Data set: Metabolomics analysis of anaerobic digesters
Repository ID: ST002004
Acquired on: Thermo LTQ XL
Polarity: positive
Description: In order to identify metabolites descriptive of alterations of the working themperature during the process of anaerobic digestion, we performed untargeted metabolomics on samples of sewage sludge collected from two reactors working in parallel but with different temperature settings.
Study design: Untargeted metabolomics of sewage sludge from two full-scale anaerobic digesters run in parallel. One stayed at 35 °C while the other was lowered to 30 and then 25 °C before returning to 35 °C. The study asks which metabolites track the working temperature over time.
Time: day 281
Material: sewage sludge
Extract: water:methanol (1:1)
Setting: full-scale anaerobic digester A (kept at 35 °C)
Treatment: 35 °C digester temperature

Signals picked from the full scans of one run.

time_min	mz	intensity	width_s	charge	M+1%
5.47	179.972	7.6e3	9	-	-
5.48	88.075	1.7e5	31	-	-
5.48	118.086	1.8e4	8	-	-
5.48	512.415	8.7e3	15	-	-
5.50	266.053	3.4e4	31	-	-
5.51	103.955	9.6e3	8	-	-
5.53	165.113	2.2e4	14	-	-
5.53	268.097	1.9e4	14	-	-
5.53	350.326	9.2e3	12	-	-
5.53	424.364	8.6e3	14	-	-
5.53	269.101	8.4e3	53	-	-
5.54	325.073	1.4e4	17	-	-
5.54	145.985	8.3e3	17	-	-
5.57	153.060	3.0e4	17	-	-
5.57	371.052	1.4e4	8	-	-
5.57	124.087	1.2e4	17	-	-
5.57	250.080	1.0e4	23	-	-
5.59	111.066	3.6e4	21	-	-
5.59	229.101	2.4e4	12	-	-
5.59	448.276	9.6e3	23	-	-
5.60	455.188	6.2e4	22	1	28
5.60	453.332	1.2e4	16	-	-
5.60	495.193	1.2e4	22	-	-
5.60	373.051	9.2e3	13	-	-
5.60	81.044	8.8e3	13	-	-
5.60	81.520	8.8e3	40	-	-
5.62	60.044	3.0e5	13	-	-
5.62	114.091	1.4e4	24	-	-
5.62	459.351	1.3e4	17	-	-
5.62	379.147	1.1e4	22	-	-
5.63	69.044	7.4e4	165	-	-
5.63	81.988	5.7e4	74	-	-
5.63	153.053	1.1e4	36	-	-
5.63	161.092	9.8e3	5	-	-
5.65	113.071	1.3e4	15	-	-
5.65	65.019	1.1e4	17	-	-
5.68	318.300	1.9e5	27	1	17
5.68	287.117	1.1e5	130	-	-
5.68	286.150	1.4e4	25	-	-
5.68	326.067	1.2e4	13	-	-
5.68	82.026	1.1e4	5	-	-
5.68	274.287	9.8e3	7	-	-
5.69	254.175	6.1e4	20	-	-
5.69	105.042	2.3e4	11	-	-
5.71	152.959	3.1e4	6	-	-
5.71	590.425	1.2e4	26	-	-
5.72	104.992	8.2e4	5	-	-
5.72	168.933	2.1e4	7	-	-
5.72	453.327	1.4e4	15	-	-
5.72	166.974	1.4e4	11	-	-
5.72	286.106	1.4e4	22	-	-
5.72	286.121	1.3e4	36	-	-
5.72	453.357	1.1e4	8	-	-
5.72	307.036	9.7e3	18	-	-
5.74	181.028	2.3e4	25	-	-
5.74	553.209	1.9e4	21	-	-
5.74	80.993	1.3e4	26	-	-
5.74	59.059	8.8e3	43	-	-
5.75	324.070	1.8e5	63	-	-
5.75	140.001	2.6e4	29	-	-
5.75	288.253	1.9e4	36	-	-
5.75	200.023	1.7e4	15	-	-
5.75	497.235	1.2e4	33	-	-
5.75	286.121	1.2e4	14	-	-
5.75	198.922	8.4e3	14	-	-
5.75	269.101	8.4e3	13	-	-
5.75	135.024	8.2e3	14	-	-
5.77	190.012	3.0e4	14	-	-
5.77	326.068	1.3e4	17	-	-
5.77	255.178	9.9e3	13	-	-
5.78	491.299	2.0e5	14	1	24
5.78	476.306	3.6e4	27	1	27
5.78	179.972	9.3e3	21	-	-
5.78	64.016	7.7e3	14	-	-
5.80	60.044	2.9e5	26	-	-
5.80	246.243	3.6e4	23	-	-
5.80	398.002	1.1e4	32	-	-
5.81	455.350	2.3e4	30	-	-
5.81	152.054	1.1e4	6	-	-
5.81	498.401	9.9e3	21	-	-
5.81	183.062	8.8e3	23	-	-
5.83	306.060	1.3e5	24	1	9
5.83	511.396	4.2e4	16	1	29
5.83	165.109	2.0e4	16	-	-
5.84	290.086	2.3e4	13	-	-
5.84	288.118	9.3e3	8	-	-
5.84	512.416	8.2e3	7	-	-
5.86	244.093	6.9e4	31	1	10
5.86	111.066	3.0e4	17	-	-
5.86	105.042	2.1e4	17	-	-
5.86	200.902	1.9e4	122	-	-
5.86	80.993	1.3e4	9	-	-
5.86	547.402	1.2e4	17	-	-
5.86	205.874	1.1e4	46	-	-
5.86	326.157	9.3e3	10	-	-
5.86	65.019	8.4e3	5	-	-
5.87	165.113	3.0e4	36	-	-
5.87	362.326	1.2e4	23	-	-
5.87	114.893	8.0e3	4	-	-
5.89	326.378	1.5e5	7	1	26
